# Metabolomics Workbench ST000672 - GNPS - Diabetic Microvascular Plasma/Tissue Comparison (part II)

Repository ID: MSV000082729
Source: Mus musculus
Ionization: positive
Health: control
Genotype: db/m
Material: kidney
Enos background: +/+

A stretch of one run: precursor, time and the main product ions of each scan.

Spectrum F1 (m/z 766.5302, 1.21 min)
* 133.0851 -> 1
* 177.1121 -> 1
* 184.0740 -> 3
* 291.2295 -> 2
* 623.3509 -> 1
* 647.4159 -> 2
* 730.4352 -> 1
* 748.4471 -> 1
* 749.4971 -> 12
* 766.5258 -> 100

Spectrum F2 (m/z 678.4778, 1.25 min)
* 133.0874 -> 2
* 177.1135 -> 1
* 184.0726 -> 12
* 247.2040 -> 2
* 291.2321 -> 4
* 535.3115 -> 1
* 619.3240 -> 1
* 633.1990 -> 1
* 661.4488 -> 14
* 678.4683 -> 100

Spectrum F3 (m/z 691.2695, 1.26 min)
* 59.0636 -> 6
* 184.0707 -> 8
* 508.3244 -> 2
* 594.3658 -> 8
* 632.2991 -> 6
* 632.3313 -> 9
* 656.3719 -> 3
* 656.4063 -> 4
* 673.4363 -> 2
* 691.2680 -> 100

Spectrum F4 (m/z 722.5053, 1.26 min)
* 133.0850 -> 2
* 177.1102 -> 1
* 184.0727 -> 4
* 221.1372 -> 1
* 247.2066 -> 1
* 291.2315 -> 3
* 664.4292 -> 1
* 704.4297 -> 2
* 705.4734 -> 14
* 722.5014 -> 100

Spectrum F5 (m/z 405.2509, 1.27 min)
* 57.0730 -> 2
* 207.1364 -> 1
* 219.1276 -> 2
* 274.1673 -> 2
* 291.1926 -> 10
* 303.1816 -> 25
* 321.1901 -> 2
* 321.2074 -> 1
* 375.2521 -> 34
* 405.2539 -> 100

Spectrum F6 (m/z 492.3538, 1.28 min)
* 88.1145 -> 17
* 184.0773 -> 5
* 251.0442 -> 6
* 303.1874 -> 4
* 307.1156 -> 7
* 363.1694 -> 9
* 405.2545 -> 9
* 419.2304 -> 12
* 475.2907 -> 12
* 492.3522 -> 100

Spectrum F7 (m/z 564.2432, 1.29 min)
* 184.0729 -> 7
* 367.1925 -> 9
* 390.2769 -> 4
* 461.2068 -> 2
* 503.1850 -> 100
* 505.2413 -> 2
* 521.1995 -> 2

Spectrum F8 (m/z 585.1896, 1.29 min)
* 184.0748 -> 1
* 216.0488 -> 2
* 268.0803 -> 10
* 370.1605 -> 1
* 382.1464 -> 12
* 464.1948 -> 4
* 567.1703 -> 2
* 567.3275 -> 1
* 583.3079 -> 1
* 585.1859 -> 100

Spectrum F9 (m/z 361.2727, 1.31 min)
* 91.0528 -> 6
* 98.9772 -> 6
* 163.0768 -> 10
* 164.0900 -> 5
* 179.1153 -> 4
* 240.9860 -> 69
* 259.0016 -> 7
* 301.0434 -> 13
* 344.1709 -> 4
* 361.2712 -> 100

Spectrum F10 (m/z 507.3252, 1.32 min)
* 88.1138 -> 1
* 102.1263 -> 3
* 133.1077 -> 1
* 365.2792 -> 2
* 366.2720 -> 14
* 369.2954 -> 12
* 449.2556 -> 2
* 490.3635 -> 2
* 505.6965 -> 1
* 507.3279 -> 100

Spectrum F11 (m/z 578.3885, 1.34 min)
* 104.1084 -> 2
* 184.0734 -> 14
* 502.3318 -> 5
* 520.3401 -> 100
* 578.3929 -> 14

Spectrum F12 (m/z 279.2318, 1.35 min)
* 98.9762 -> 100
* 149.0234 -> 46
* 158.9965 -> 59
* 159.0327 -> 52
* 201.0454 -> 36
* 205.0866 -> 7
* 219.0199 -> 9
* 219.0549 -> 21
* 219.0890 -> 12
* 279.2323 -> 10

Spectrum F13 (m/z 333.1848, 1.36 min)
* 98.9815 -> 4
* 179.0891 -> 8
* 181.1001 -> 5
* 195.1184 -> 5
* 209.1343 -> 10
* 211.1483 -> 6
* 213.1298 -> 3
* 227.1439 -> 9
* 255.1381 -> 38
* 333.1847 -> 100

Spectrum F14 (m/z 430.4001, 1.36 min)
* 59.0629 -> 29
* 88.1125 -> 19
* 100.1137 -> 11
* 121.1007 -> 5
* 184.0727 -> 8
* 233.1596 -> 12
* 341.1711 -> 5
* 395.3085 -> 16
* 413.3426 -> 5
* 430.3946 -> 100

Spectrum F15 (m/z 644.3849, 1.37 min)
* 184.0720 -> 5
* 342.1870 -> 4
* 459.2790 -> 8
* 461.3122 -> 3
* 479.1738 -> 4
* 585.3130 -> 19
* 585.3387 -> 4
* 626.3390 -> 5
* 642.2994 -> 3
* 644.3881 -> 100

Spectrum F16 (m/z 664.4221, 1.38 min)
* 184.0734 -> 37
* 523.3609 -> 7
* 567.4476 -> 13
* 567.4650 -> 13
* 584.4756 -> 100
* 606.3214 -> 6
* 628.4139 -> 16
* 646.3566 -> 7
* 646.3887 -> 15
* 647.4185 -> 6

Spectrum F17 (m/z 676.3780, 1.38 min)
* 184.0719 -> 2
* 313.2714 -> 1
* 449.2892 -> 1
* 493.3115 -> 14
* 617.3003 -> 29
* 618.3765 -> 1
* 658.3741 -> 1
* 658.4091 -> 1
* 674.2245 -> 1
* 676.3768 -> 100

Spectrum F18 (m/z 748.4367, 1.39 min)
* 184.0740 -> 14
* 565.3336 -> 1
* 646.4116 -> 1
* 671.3209 -> 2
* 689.3264 -> 5
* 689.3726 -> 1
* 690.4059 -> 2
* 712.4166 -> 27
* 730.4182 -> 11
* 748.4271 -> 100

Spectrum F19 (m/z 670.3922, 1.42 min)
* 184.0734 -> 16
* 341.3016 -> 1
* 487.3386 -> 2
* 529.3400 -> 2
* 580.3593 -> 12
* 590.4160 -> 2
* 611.3278 -> 2
* 634.4189 -> 2
* 652.3737 -> 2
* 670.3945 -> 100

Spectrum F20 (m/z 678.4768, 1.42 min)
* 133.0900 -> 2
* 184.0744 -> 15
* 247.2063 -> 2
* 291.2319 -> 3
* 619.3057 -> 5
* 620.3769 -> 3
* 660.4053 -> 5
* 661.4454 -> 9
* 661.4761 -> 2
* 678.4769 -> 100

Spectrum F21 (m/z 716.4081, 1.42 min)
* 184.0740 -> 3
* 533.2863 -> 1
* 533.3404 -> 13
* 575.3911 -> 1
* 618.3803 -> 2
* 657.3337 -> 30
* 658.3881 -> 1
* 698.3547 -> 1
* 699.3559 -> 1
* 716.4105 -> 100

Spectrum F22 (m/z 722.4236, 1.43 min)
* 184.0738 -> 13
* 539.3398 -> 3
* 662.3703 -> 2
* 686.4295 -> 2
* 704.3539 -> 2
* 704.4129 -> 5
* 704.4468 -> 3
* 705.3802 -> 2
* 705.4733 -> 4
* 722.4158 -> 100

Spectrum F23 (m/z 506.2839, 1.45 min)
* 81.0716 -> 2
* 95.0860 -> 2
* 184.0686 -> 2
* 249.1097 -> 2
* 365.2714 -> 100
* 489.2268 -> 4
* 489.2443 -> 2

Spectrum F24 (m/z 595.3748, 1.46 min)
* 184.0744 -> 10
* 367.1978 -> 4
* 435.3195 -> 4
* 436.3137 -> 11
* 457.3501 -> 4
* 475.2190 -> 4
* 479.2682 -> 3
* 496.3381 -> 5
* 535.2927 -> 8
* 595.3777 -> 100

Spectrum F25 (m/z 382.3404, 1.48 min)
* 88.1147 -> 23
* 100.1134 -> 16
* 240.1562 -> 12
* 261.9623 -> 32
* 281.1358 -> 13
* 281.1655 -> 10
* 347.3068 -> 19
* 364.2722 -> 15
* 365.3048 -> 42
* 382.3409 -> 100

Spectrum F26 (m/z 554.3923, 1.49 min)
* 184.0739 -> 28
* 413.2672 -> 5
* 478.3280 -> 5
* 496.3387 -> 100
* 554.3896 -> 18

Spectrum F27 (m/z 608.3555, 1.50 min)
* 137.0559 -> 5
* 184.0732 -> 87
* 313.2685 -> 5
* 313.2780 -> 8
* 449.3295 -> 100
* 467.3376 -> 7
* 590.3121 -> 10
* 590.3463 -> 24
* 590.3707 -> 18
* 590.3967 -> 24

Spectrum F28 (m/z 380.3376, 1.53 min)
* 57.0755 -> 5
* 102.1254 -> 6
* 109.1043 -> 5
* 133.0866 -> 7
* 195.1220 -> 27
* 279.0873 -> 4
* 297.1636 -> 6
* 297.1855 -> 5
* 363.3088 -> 100
* 380.3409 -> 38

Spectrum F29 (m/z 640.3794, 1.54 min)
* 184.0733 -> 32
* 482.3519 -> 2
* 496.3400 -> 3
* 499.3558 -> 2
* 580.3448 -> 4
* 582.3704 -> 5
* 604.3963 -> 21
* 622.3638 -> 4
* 622.3966 -> 7
* 640.3864 -> 100

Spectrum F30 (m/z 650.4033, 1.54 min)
* 184.0741 -> 20
* 185.0710 -> 1
* 478.3297 -> 1
* 563.3885 -> 1
* 589.1899 -> 2
* 592.3857 -> 2
* 632.3171 -> 3
* 632.3925 -> 18
* 633.3574 -> 1
* 650.3975 -> 100

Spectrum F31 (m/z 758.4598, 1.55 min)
* 184.0741 -> 100
* 518.3264 -> 24
* 575.3706 -> 20
* 595.1921 -> 46
* 698.3075 -> 21
* 699.3579 -> 97
* 740.3941 -> 15
* 740.4348 -> 17
* 740.4696 -> 20
* 756.0392 -> 21

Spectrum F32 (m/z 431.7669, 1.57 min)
* 104.1078 -> 6
* 112.9893 -> 14
* 166.0617 -> 4
* 184.0735 -> 26
* 192.9541 -> 8
* 236.9843 -> 5
* 240.0983 -> 4
* 295.1939 -> 19
* 367.1957 -> 100
* 431.7706 -> 80

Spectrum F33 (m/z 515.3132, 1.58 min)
* 104.1079 -> 11
* 162.9472 -> 4
* 184.0768 -> 4
* 313.2737 -> 5
* 419.1931 -> 5
* 431.1865 -> 5
* 478.2522 -> 6
* 478.3329 -> 19
* 485.7852 -> 6
* 515.3125 -> 100

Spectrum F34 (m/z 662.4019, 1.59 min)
* 184.0739 -> 14
* 479.3318 -> 3
* 496.3328 -> 1
* 585.3195 -> 1
* 603.3255 -> 13
* 604.3564 -> 1
* 604.3849 -> 1
* 644.3734 -> 1
* 660.3231 -> 1
* 662.4023 -> 100

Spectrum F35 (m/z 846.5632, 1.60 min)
* 459.2475 -> 11
* 518.3214 -> 100

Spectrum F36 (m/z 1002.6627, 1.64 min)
* 104.1070 -> 1
* 184.0727 -> 1
* 478.3314 -> 1
* 496.3394 -> 7
* 497.3454 -> 1
* 518.3220 -> 4
* 519.3255 -> 1
* 991.6718 -> 8
* 992.6768 -> 2
* 1002.6544 -> 100

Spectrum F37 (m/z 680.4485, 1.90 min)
* 184.0727 -> 46
* 497.3206 -> 8
* 604.3984 -> 17
* 620.3884 -> 5
* 621.3079 -> 5
* 622.3909 -> 35
* 644.4302 -> 34
* 662.3885 -> 5
* 662.4265 -> 7
* 680.4400 -> 100

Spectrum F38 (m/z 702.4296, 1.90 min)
* 184.0734 -> 12
* 300.2950 -> 1
* 425.3348 -> 1
* 519.3572 -> 4
* 519.3859 -> 1
* 642.3042 -> 2
* 643.3027 -> 1
* 643.3520 -> 13
* 684.4124 -> 2
* 702.4341 -> 100

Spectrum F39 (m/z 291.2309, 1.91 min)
* 57.0724 -> 11
* 85.0690 -> 5
* 148.0896 -> 2
* 161.0577 -> 8
* 161.0957 -> 5
* 171.0475 -> 4
* 179.1075 -> 60
* 235.1662 -> 24
* 261.1576 -> 1
* 291.2315 -> 100

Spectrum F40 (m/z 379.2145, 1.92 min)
* 154.9333 -> 2
* 214.9582 -> 17
* 221.0913 -> 3
* 236.1018 -> 3
* 258.9380 -> 4
* 278.1465 -> 3
* 280.0995 -> 4
* 298.0088 -> 2
* 319.1945 -> 100
* 379.2098 -> 4

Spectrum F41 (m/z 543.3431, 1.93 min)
* 59.0635 -> 16
* 143.1522 -> 1
* 184.0763 -> 3
* 282.2704 -> 1
* 282.2823 -> 1
* 483.1988 -> 2
* 485.3600 -> 4
* 512.2979 -> 4
* 526.3922 -> 2
* 543.3411 -> 100

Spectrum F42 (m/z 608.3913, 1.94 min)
* 104.1085 -> 3
* 162.9465 -> 2
* 184.0727 -> 25
* 433.1984 -> 3
* 445.2026 -> 3
* 489.2316 -> 2
* 492.2577 -> 1
* 492.2769 -> 5
* 548.2995 -> 8
* 608.3882 -> 100

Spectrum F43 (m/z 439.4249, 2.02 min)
* 88.1132 -> 7
* 155.0107 -> 4
* 266.2849 -> 17
* 267.2879 -> 100
* 284.2967 -> 10
* 285.2982 -> 47
* 365.2638 -> 11
* 396.2622 -> 4
* 421.2918 -> 54
* 439.4246 -> 9

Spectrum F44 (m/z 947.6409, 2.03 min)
* 184.0730 -> 7
* 492.3483 -> 3
* 510.3533 -> 100
* 532.3365 -> 3
* 889.5634 -> 11
* 929.5580 -> 5
* 947.6427 -> 27

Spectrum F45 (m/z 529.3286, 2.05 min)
* 104.1087 -> 8
* 184.0741 -> 2
* 327.2871 -> 3
* 445.1967 -> 4
* 470.2619 -> 2
* 470.2823 -> 3
* 492.2778 -> 2
* 492.3436 -> 10
* 499.8008 -> 3
* 529.3286 -> 100

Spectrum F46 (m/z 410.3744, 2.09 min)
* 59.0636 -> 30
* 88.1142 -> 2
* 184.0697 -> 2
* 240.1424 -> 1
* 311.1681 -> 2
* 369.2262 -> 3
* 375.2560 -> 2
* 393.2616 -> 2
* 393.3331 -> 2
* 410.3716 -> 100

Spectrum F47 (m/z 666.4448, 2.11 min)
* 184.0735 -> 34
* 483.3641 -> 2
* 608.3918 -> 100
* 648.4172 -> 8

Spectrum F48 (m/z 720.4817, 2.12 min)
* 184.0732 -> 48
* 630.3685 -> 3
* 644.4308 -> 7
* 661.3594 -> 9
* 662.4296 -> 10
* 684.4557 -> 100
* 685.4700 -> 2
* 702.4537 -> 8

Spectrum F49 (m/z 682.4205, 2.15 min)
* 184.0731 -> 22
* 499.3361 -> 59
* 524.3798 -> 2
* 623.3290 -> 100
* 646.3367 -> 5
* 646.4081 -> 22
* 647.4385 -> 5
* 664.4131 -> 5
* 664.4540 -> 3
* 665.4459 -> 3

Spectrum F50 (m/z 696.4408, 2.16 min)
* 184.0725 -> 77
* 513.3531 -> 87
* 618.3768 -> 96
* 636.3758 -> 9
* 636.4152 -> 19
* 637.3433 -> 100
* 660.4203 -> 55
* 678.3547 -> 13
* 678.3951 -> 12
* 678.4455 -> 15

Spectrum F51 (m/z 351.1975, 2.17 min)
* 123.0817 -> 4
* 127.0871 -> 3
* 196.1443 -> 4
* 291.2249 -> 5
* 308.1409 -> 5
* 308.1669 -> 3
* 310.1684 -> 100
* 334.3123 -> 5
* 351.1925 -> 18

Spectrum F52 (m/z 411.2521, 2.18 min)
* 266.1022 -> 2
* 295.1996 -> 6
* 308.1543 -> 8
* 310.1688 -> 100
* 351.1956 -> 25
* 353.2401 -> 3
* 370.1910 -> 5
* 370.2164 -> 8
* 411.2548 -> 16

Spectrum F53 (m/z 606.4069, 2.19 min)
* 184.0727 -> 63
* 339.2867 -> 8
* 341.3004 -> 7
* 423.3101 -> 16
* 487.2799 -> 23
* 529.2889 -> 27
* 546.3531 -> 100
* 547.3023 -> 72
* 548.3663 -> 7
* 588.3655 -> 23

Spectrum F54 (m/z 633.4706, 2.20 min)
* 184.0741 -> 28
* 185.0767 -> 5
* 259.0334 -> 4
* 377.2012 -> 4
* 450.3249 -> 13
* 556.3089 -> 6
* 573.3070 -> 4
* 573.4149 -> 100
* 574.3134 -> 42
* 615.3920 -> 4

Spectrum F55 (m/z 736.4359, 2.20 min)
* 184.0740 -> 49
* 553.3837 -> 15
* 658.4036 -> 100
* 676.3528 -> 7
* 676.4298 -> 5
* 677.3474 -> 12
* 677.3771 -> 22
* 678.4319 -> 19
* 700.4408 -> 6
* 718.4481 -> 12

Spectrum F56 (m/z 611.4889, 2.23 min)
* 184.0733 -> 22
* 185.0761 -> 4
* 295.1949 -> 100
* 313.2053 -> 4
* 355.2193 -> 4
* 524.3710 -> 9
* 551.4332 -> 85
* 611.4884 -> 4

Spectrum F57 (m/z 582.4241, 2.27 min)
* 184.0726 -> 27
* 506.3586 -> 4
* 524.3707 -> 100
* 582.4209 -> 18

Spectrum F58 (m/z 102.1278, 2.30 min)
* 58.0680 -> 2
* 60.0483 -> 41
* 60.0844 -> 28
* 61.0715 -> 1
* 102.1295 -> 100

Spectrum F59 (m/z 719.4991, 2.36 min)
* 184.0723 -> 24
* 501.3887 -> 1
* 546.3451 -> 1
* 632.4234 -> 4
* 661.4169 -> 1
* 675.4664 -> 4
* 684.4556 -> 45
* 701.4786 -> 7
* 702.4667 -> 16
* 719.4921 -> 100

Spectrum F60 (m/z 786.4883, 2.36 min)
* 184.0728 -> 12
* 524.3792 -> 3
* 546.3521 -> 6
* 603.4197 -> 2
* 623.2115 -> 3
* 726.4403 -> 4
* 727.3939 -> 4
* 728.4800 -> 2
* 768.4509 -> 5
* 786.4835 -> 100
